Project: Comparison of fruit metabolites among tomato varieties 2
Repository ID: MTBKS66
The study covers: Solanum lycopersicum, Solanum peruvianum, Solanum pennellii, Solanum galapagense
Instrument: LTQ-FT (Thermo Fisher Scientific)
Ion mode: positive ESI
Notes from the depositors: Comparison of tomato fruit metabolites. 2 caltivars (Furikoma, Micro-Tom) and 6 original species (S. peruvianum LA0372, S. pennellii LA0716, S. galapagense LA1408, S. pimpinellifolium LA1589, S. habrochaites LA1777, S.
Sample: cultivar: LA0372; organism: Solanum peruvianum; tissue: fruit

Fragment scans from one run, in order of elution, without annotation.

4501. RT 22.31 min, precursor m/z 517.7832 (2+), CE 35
499.150 100
358.592 7
500.177 7
163.178 4
470.967 4
388.181 4
359.295 3
373.221 3
355.093 3
379.116 3
264.926 2
679.305 2
661.348 2
537.050 2
341.119 2
177.268 2
248.985 2
345.242 2

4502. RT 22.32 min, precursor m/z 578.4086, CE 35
560.371 100
255.182 14
561.541 4
273.279 2
398.432 1
435.326 1

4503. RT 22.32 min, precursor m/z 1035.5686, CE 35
1017.498 100
417.455 5
903.656 5
579.411 3
398.440 3
578.687 3
399.449 3
416.382 2
1006.725 2
1018.343 2
873.347 2
885.647 1
1002.185 1
561.441 1
741.559 1
902.831 1

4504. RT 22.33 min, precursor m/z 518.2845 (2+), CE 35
500.258 100
458.308 65
499.531 23
482.457 12
537.807 9
430.490 9
356.178 6
361.407 6
379.119 5
472.303 5
698.480 5
429.425 4
822.693 4
449.237 4
558.539 4
340.684 4
578.570 4
428.415 4

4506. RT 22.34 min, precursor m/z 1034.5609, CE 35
1016.490 100
416.395 7
902.435 6
578.414 6
398.372 3
872.465 3
560.469 2
1017.486 1
854.311 1
380.438 1

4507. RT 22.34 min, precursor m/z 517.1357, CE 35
499.058 100
163.085 4
325.087 3
481.061 2
337.140 2
358.194 2
470.949 1
412.977 1
435.241 1
499.917 1
463.330 1
177.187 1

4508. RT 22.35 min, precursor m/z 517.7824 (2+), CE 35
499.052 100
325.087 2
661.338 2
337.094 1
163.169 1

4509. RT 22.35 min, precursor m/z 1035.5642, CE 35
1017.498 100
903.602 4
417.380 4
416.349 4
579.383 3
398.391 2
399.426 2
578.403 2
902.856 2
1018.528 2
1006.483 2
873.555 1
741.457 1
1001.841 1
561.622 1

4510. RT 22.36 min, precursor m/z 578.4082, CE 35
560.459 100
255.201 13
561.477 4
273.228 1
435.088 1

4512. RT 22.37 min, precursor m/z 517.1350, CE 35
499.070 100
163.080 3
413.260 2
325.038 2
499.721 1
471.481 1
503.261 1
354.920 1
337.294 1

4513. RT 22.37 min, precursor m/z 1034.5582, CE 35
1016.523 100
416.441 7
902.493 6
578.424 4
398.421 4
1017.678 2
872.420 2
560.384 2
380.448 1

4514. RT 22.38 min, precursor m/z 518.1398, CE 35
500.312 100
499.573 99
458.376 41
413.389 23
494.671 18
437.872 18
482.408 17
356.157 13
472.301 13
459.152 12
321.331 11
396.656 10
400.237 10
427.357 10
508.946 9
378.825 8
504.336 8
299.056 8

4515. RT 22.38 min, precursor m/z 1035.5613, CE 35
1017.504 100
903.547 5
417.469 4
416.401 4
579.404 3
398.319 3
399.490 2
1006.507 2
873.669 2
902.576 1
1018.420 1
578.424 1
741.681 1

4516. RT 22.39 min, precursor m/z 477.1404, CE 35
163.071 100
324.967 55
181.052 25
307.071 7
145.024 6
458.662 2
459.351 1
153.088 1
305.863 1

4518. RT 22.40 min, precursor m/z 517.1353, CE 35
499.093 100
325.093 4
498.139 4
413.174 2
354.958 2
163.113 1
481.287 1
283.258 1
337.163 1
504.925 1

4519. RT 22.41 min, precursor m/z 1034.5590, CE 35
1016.481 100
416.509 8
902.477 6
578.401 4
398.463 4
872.496 3
1017.521 2
380.418 2
560.527 1
884.578 1
740.444 1

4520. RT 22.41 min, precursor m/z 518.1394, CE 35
500.259 100
499.528 55
472.499 18
481.280 12
338.229 12
458.315 9
482.416 9
502.930 9
165.184 8
501.014 7
428.484 7
379.095 7
355.940 6
473.999 5
332.149 5
430.323 5
354.072 5
169.083 4

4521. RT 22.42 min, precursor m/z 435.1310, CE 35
273.106 100
417.279 5
255.294 4
420.424 3
399.232 2
390.997 2
426.510 2
271.311 2
268.241 1
274.723 1
269.220 1
355.175 1
331.345 1
145.062 1
405.111 1

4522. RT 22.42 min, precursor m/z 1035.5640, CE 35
1017.505 100
903.617 5
417.406 3
416.304 3
399.481 3
578.641 2
398.412 2
579.589 2
873.399 2
1018.522 2

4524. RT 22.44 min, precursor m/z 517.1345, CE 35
499.113 100
498.378 22
325.074 10
337.197 5
436.038 4
162.984 4
283.089 3
456.786 3
355.142 3
335.763 3
250.946 2
396.660 2
485.798 2
281.124 2
491.375 2
480.524 2
455.967 2
339.399 2

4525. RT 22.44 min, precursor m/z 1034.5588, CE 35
1016.526 100
416.355 8
902.510 6
398.490 4
578.449 4
1017.531 2
872.478 2
560.494 2
380.470 2

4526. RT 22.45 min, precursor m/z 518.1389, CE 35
500.307 100
499.275 38
458.393 21
356.209 19
503.776 17
429.015 17
379.181 15
326.212 12
444.219 12
452.850 11
449.362 9
360.115 8
481.222 8
471.714 8
426.755 7
473.564 7
225.102 6
486.301 6

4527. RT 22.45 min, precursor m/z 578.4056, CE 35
560.411 100
255.263 16
561.407 4
416.232 3
549.529 3
569.409 2
273.220 2
398.287 1
367.278 1

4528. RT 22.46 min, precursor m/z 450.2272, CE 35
321.111 100
304.037 40
162.010 16
375.206 14
432.263 4
201.157 2
144.128 1

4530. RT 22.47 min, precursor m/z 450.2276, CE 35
321.099 100
304.148 47
162.001 22
375.164 16
432.281 3
144.030 2
414.086 1
201.001 1

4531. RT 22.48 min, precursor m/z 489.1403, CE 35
471.191 100
163.127 74
325.081 53
181.000 30
453.032 21
309.168 20
398.965 18
472.331 12
435.240 12
307.264 11
327.390 10
145.059 10
211.084 10
356.004 9
223.230 9
457.917 7
165.213 7
273.094 6

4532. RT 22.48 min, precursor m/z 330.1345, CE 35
312.051 100
321.143 8
286.069 8
302.233 4
284.140 3
321.830 2
174.945 2
281.117 1
208.062 1
244.992 1
177.178 1
298.227 1
282.135 1

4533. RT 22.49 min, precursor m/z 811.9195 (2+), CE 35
737.488 100
680.931 51
736.750 48
680.154 23
788.838 19
1166.523 15
723.166 14
666.682 13
1165.502 12
794.420 12
789.704 8
1223.568 8
728.659 7
802.525 7
1164.476 6
1067.540 6
724.045 6
793.714 6

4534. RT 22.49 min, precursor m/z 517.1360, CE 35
499.117 100
325.230 10
498.067 9
481.718 7
480.654 5
354.976 5
308.929 4
269.103 4
398.205 4
410.060 4
221.071 4
396.347 4
504.817 3
463.206 3
337.000 3
482.475 3
400.033 3
281.025 3

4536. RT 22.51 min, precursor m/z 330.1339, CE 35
312.193 100
321.112 2
286.079 1

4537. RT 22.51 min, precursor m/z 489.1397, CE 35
471.192 100
163.058 65
325.107 38
453.092 28
324.385 28
470.430 22
479.710 15
309.166 13
326.872 12
424.804 12
374.206 11
211.162 10
240.982 10
181.174 9
347.288 9
417.247 8
223.214 7
423.095 7

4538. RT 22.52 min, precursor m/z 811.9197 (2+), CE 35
737.400 100
680.945 59
736.727 38
738.015 28
680.172 26
788.956 25
1166.580 19
667.012 18
1165.588 17
723.466 14
794.525 10
1164.666 9
722.589 8
666.146 8
1067.474 7
793.805 7
728.313 7
1066.361 6

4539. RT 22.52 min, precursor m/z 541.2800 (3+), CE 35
736.570 100
491.417 14
509.713 10
525.662 7
497.936 5
737.413 3
680.413 2
582.978 2
679.764 2
626.308 2
456.238 1
453.699 1
482.135 1
529.392 1
474.929 1

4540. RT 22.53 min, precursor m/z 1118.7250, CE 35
1058.268 100
984.075 66
794.040 63
1082.222 63
581.983 63
890.494 51
1086.024 45
427.273 40
1073.673 31
956.681 30
910.642 22
364.679 21
1085.254 17
930.219 14

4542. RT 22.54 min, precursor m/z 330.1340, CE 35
312.129 100

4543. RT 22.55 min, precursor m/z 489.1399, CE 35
471.258 100
327.215 34
163.060 30
453.261 23
309.165 22
181.005 19
325.179 16
257.148 15
480.345 12
408.129 12
347.196 11
261.301 11
241.096 11
435.256 10
401.276 10
390.194 10
312.873 9
368.371 8

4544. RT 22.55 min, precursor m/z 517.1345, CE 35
499.270 100
498.661 23
355.016 7
162.887 7
337.214 6
481.362 6
269.209 4
472.771 4
480.425 3
463.260 3
435.697 3
432.934 3
325.146 2
482.344 2
283.072 2
270.288 2
507.335 2
395.117 2

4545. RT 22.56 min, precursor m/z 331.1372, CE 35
313.167 100
322.048 27
271.082 12
255.220 10
252.827 10
295.201 9
285.140 7
297.935 4
177.076 4
266.189 4
288.048 3
303.075 3
263.164 3
191.070 3
290.262 3
231.134 3
259.157 3
299.772 3

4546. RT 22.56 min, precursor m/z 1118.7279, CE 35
905.762 100
1085.345 82
761.568 71
438.271 54
888.428 54
980.365 42
963.555 41
955.810 37
1100.525 36
815.388 36
957.620 30
585.855 27
630.174 27
580.501 22
969.079 19
1101.534 18
1102.770 10
933.058 10

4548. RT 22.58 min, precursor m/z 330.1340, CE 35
312.072 100
320.813 2
284.173 1
321.895 1
294.267 1

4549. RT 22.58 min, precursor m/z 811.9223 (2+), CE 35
737.485 100
681.043 37
736.729 35
680.397 32
788.815 21
666.702 16
1166.507 16
723.501 13
794.212 11
1165.555 11
789.480 7
1066.530 7
1067.442 6
1164.663 6
1223.506 6
738.413 5
1222.475 5
728.592 5

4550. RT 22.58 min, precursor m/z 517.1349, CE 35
499.080 100
355.027 7
456.310 4
163.039 4
481.153 4
457.244 2
325.251 2
337.186 1
323.170 1
427.217 1
482.166 1
435.376 1
502.560 1
419.369 1

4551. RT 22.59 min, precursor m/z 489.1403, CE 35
471.056 100
453.203 33
163.045 23
327.165 16
324.187 11
480.267 9
435.328 9
325.082 8
400.343 8
221.129 7
309.236 7
471.883 6
262.914 5
457.065 5
349.206 5
290.923 4
445.097 4
165.106 4

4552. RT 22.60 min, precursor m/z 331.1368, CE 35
313.132 100
321.729 22
271.220 18
252.980 18
242.890 13
285.123 11
242.155 11
255.055 9
299.212 6
287.210 6
289.093 6
247.227 5
273.041 5
288.086 4
263.078 3
240.936 3
229.266 3
316.298 3

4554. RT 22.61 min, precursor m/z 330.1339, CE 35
312.055 100
286.127 14
321.071 13
284.226 9
265.908 3
294.069 3
302.232 3
264.143 2
215.239 2
258.133 2
256.041 2
241.233 2
208.238 1
145.154 1
315.171 1
260.316 1
292.322 1
270.326 1

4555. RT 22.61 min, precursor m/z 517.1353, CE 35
499.151 100
456.305 7
457.306 3
163.200 3
337.164 3
354.953 3
481.253 2
427.158 1

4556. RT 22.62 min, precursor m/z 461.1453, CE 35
443.145 100
324.936 20
425.338 15
163.157 11
415.081 7
388.716 5
294.352 5
400.143 5
285.304 4
337.050 4
363.355 4
319.120 3
181.111 3
276.802 3
452.285 3
387.220 3
283.097 3
298.324 3

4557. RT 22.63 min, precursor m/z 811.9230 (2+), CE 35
737.449 100
680.966 38
736.651 31
680.131 18
788.846 17
1166.528 15
666.586 12
723.396 10
1165.504 9
793.918 7
794.824 7
1223.567 6
1067.531 6
728.760 6
1222.774 5
789.604 5
1066.539 5
802.614 5

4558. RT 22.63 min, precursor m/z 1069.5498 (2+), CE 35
578.426 100
811.607 82
1560.511 68
988.588 55
1266.353 54
872.422 49
416.405 49
1039.560 46
841.388 39
1003.447 37
1722.572 29
842.005 25
583.323 24
922.369 21
579.418 14
1206.282 14
1681.649 13
958.240 12

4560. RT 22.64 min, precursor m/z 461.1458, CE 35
443.165 100
163.054 48
324.866 34
180.999 14
299.199 12
452.087 10
371.123 9
425.165 9
351.755 6
263.297 6
184.178 5
315.161 4
415.164 4
442.525 4
289.221 4
444.354 3
174.903 3
386.284 3

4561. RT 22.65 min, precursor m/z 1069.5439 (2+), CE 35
811.407 100
578.410 66
1003.651 66
841.320 65
988.531 62
841.953 62
416.424 60
812.060 45
1560.517 44
1266.409 39
872.435 34
1681.834 31
1039.284 30
583.392 28
922.382 28
1206.503 24
760.238 22
1039.911 22

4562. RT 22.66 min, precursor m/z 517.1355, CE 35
499.087 100
456.315 28
457.414 8
163.157 6
354.751 3
442.279 3
325.117 2
396.334 2
337.184 2
481.361 1
443.296 1
355.430 1

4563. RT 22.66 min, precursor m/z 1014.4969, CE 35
396.379 100
882.401 58
378.342 45
558.375 41
852.454 14
720.636 2
883.395 2
379.088 2
397.446 1

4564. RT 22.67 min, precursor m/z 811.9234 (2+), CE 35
737.549 100
736.892 74
680.948 55
788.829 25
680.195 22
1166.526 18
723.511 17
1165.522 15
794.038 14
1223.548 10
666.850 10
666.215 10
789.495 9
1066.512 8
802.636 7
722.721 7
1167.514 6
1222.671 6

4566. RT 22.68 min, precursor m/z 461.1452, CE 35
443.175 100
163.114 99
325.150 79
181.067 35
425.320 33
442.085 11
380.049 10
416.409 10
446.322 9
379.050 9
219.277 8
278.330 8
320.894 7
284.020 7
145.117 7
433.291 7
285.206 6
290.152 6

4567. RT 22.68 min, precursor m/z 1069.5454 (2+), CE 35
811.644 100
841.625 78
988.753 67
1003.746 66
578.439 62
416.448 49
1040.036 47
922.649 28
583.425 24
1560.423 22
1681.788 22
1500.515 20
1682.785 19
760.636 19
958.303 18
892.920 17
1039.345 16
1722.510 16

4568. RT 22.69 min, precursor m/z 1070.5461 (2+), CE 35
841.893 100
811.829 95
989.091 91
1040.157 71
578.383 69
416.359 62
1003.918 41
922.942 39
579.428 34
1682.975 27
1561.522 23
417.480 23
812.484 21
1723.590 21
1004.537 21
1560.649 17
958.929 17
583.682 16

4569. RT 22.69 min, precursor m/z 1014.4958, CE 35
396.345 100
882.551 70
558.377 42
378.333 36
852.488 8
720.471 6
397.444 4
559.518 2
883.627 2
540.392 2
690.436 1
1000.655 1

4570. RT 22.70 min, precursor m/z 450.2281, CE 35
321.113 100
304.064 33
162.058 16
375.182 7
201.148 4
432.267 4
218.043 2
143.949 1
286.099 1

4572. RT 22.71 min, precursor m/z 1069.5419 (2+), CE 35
578.432 100
1039.759 82
811.677 75
988.713 66
416.412 53
922.708 40
1003.732 36
841.453 36
1560.541 31
1561.400 30
958.808 26
579.497 24
1723.531 23
1722.422 20
1500.425 19
1501.552 18
1044.400 16
1662.537 14

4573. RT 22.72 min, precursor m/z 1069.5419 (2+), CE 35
578.415 100
1039.481 76
416.461 67
1560.561 63
988.464 58
811.424 57
841.514 43
1722.539 43
1500.643 32
1003.480 28
958.412 21
1681.768 19
1662.376 18
1044.593 14
1206.440 14
583.394 13
922.572 12
912.525 10

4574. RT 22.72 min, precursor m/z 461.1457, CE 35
443.178 100
163.148 26
425.125 25
444.168 20
415.316 14
181.196 14
335.062 13
333.134 11
273.166 11
346.180 10
324.293 9
177.015 9
371.120 9
345.336 8
433.446 8
347.104 7
423.447 6
271.340 6

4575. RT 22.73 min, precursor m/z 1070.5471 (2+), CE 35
1040.103 100
578.405 78
416.398 62
989.190 56
811.919 51
579.404 45
1561.675 42
841.980 36
1003.899 26
1723.513 23
922.967 23
1501.623 22
417.343 21
1560.666 17
958.964 17
1004.518 16
974.205 16
1663.524 14

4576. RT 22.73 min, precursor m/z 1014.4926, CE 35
396.327 100
882.439 57
558.379 46
378.357 38
852.419 12
720.386 6
883.064 3
690.523 2
397.338 2
805.831 2
540.337 2
968.765 2
996.046 2
559.456 1
853.344 1
379.387 1
509.365 1

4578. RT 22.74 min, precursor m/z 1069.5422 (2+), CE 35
578.389 100
1039.782 86
416.393 53
989.044 36
1500.480 32
1560.448 31
579.361 29
1561.477 28
1722.559 26
811.621 23
1003.982 23
1723.746 22
958.962 21
922.783 21
1501.586 18
417.338 18
988.369 17
1662.503 16

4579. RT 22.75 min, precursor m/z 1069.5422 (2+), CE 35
578.394 100
1039.462 64
416.463 43
1560.657 37
988.453 34
1500.543 31
1722.533 30
1003.458 22
811.492 21
1662.538 18
958.484 16
841.459 13
730.416 11
1044.338 11
922.516 11
1206.532 11
882.526 9
1104.403 9

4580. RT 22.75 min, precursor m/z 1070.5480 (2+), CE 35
1040.121 100
578.457 91
416.391 65
1561.596 48
579.477 46
988.855 43
1004.119 37
1723.590 34
1501.562 33
959.074 31
812.196 26
922.927 23
417.495 21
1560.520 21
841.779 18
1663.682 16
1500.472 16
989.519 13

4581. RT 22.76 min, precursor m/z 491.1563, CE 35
473.048 100
162.876 38
329.075 33
325.182 31
454.952 20
181.060 20
474.040 17
401.175 15
476.290 14
311.364 14
458.958 14
352.807 14
430.512 12
431.387 11
316.256 11
355.167 11
445.094 11
470.079 10

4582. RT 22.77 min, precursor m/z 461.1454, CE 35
443.135 100
425.237 74
452.026 67
379.355 63
324.691 38
444.297 33
389.125 32
193.144 29
299.175 27
371.036 26
358.220 25
359.129 24
407.199 19
413.862 18
374.877 14
417.303 14
323.242 14
267.165 13

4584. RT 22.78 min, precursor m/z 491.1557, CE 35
473.155 100
163.146 97
325.144 76
455.271 37
180.993 35
257.277 32
426.493 29
482.587 28
306.926 21
329.012 19
401.709 18
412.226 16
255.260 14
353.142 13
311.353 13
344.726 13
431.245 13
438.087 11

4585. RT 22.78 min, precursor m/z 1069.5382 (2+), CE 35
578.414 100
1039.801 81
416.356 49
1560.477 35
579.539 32
1561.637 26
1003.648 25
1500.480 23
988.462 23
1501.406 23
1722.521 22
958.725 22
1723.526 21
841.855 20
989.096 18
811.570 16
1662.503 14
1044.563 10

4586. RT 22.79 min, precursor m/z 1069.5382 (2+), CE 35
578.404 100
1039.498 91
416.369 58
1560.484 58
988.394 41
1722.512 35
1500.592 30
958.462 21
811.377 21
841.421 20
1003.417 20
1662.417 16
1044.447 16
882.491 13
907.251 12
922.536 11
730.481 10
398.419 9

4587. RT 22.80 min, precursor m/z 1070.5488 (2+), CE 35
1040.078 100
578.395 88
416.388 64
579.416 56
1561.486 45
988.932 36
1003.928 30
811.822 29
1501.432 29
1723.522 29
1560.497 24
417.357 22
923.005 20
989.620 18
1562.512 17
959.021 16
1722.531 14
1500.516 13

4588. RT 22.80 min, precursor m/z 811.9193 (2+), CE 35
737.434 100
680.951 47
736.721 29
788.849 23
680.182 20
1166.554 16
1165.575 13
794.139 11
666.713 11
723.394 9
728.394 8
1067.534 7
1066.384 7
1222.600 5
789.591 5
1164.548 5
1223.492 5
738.413 4
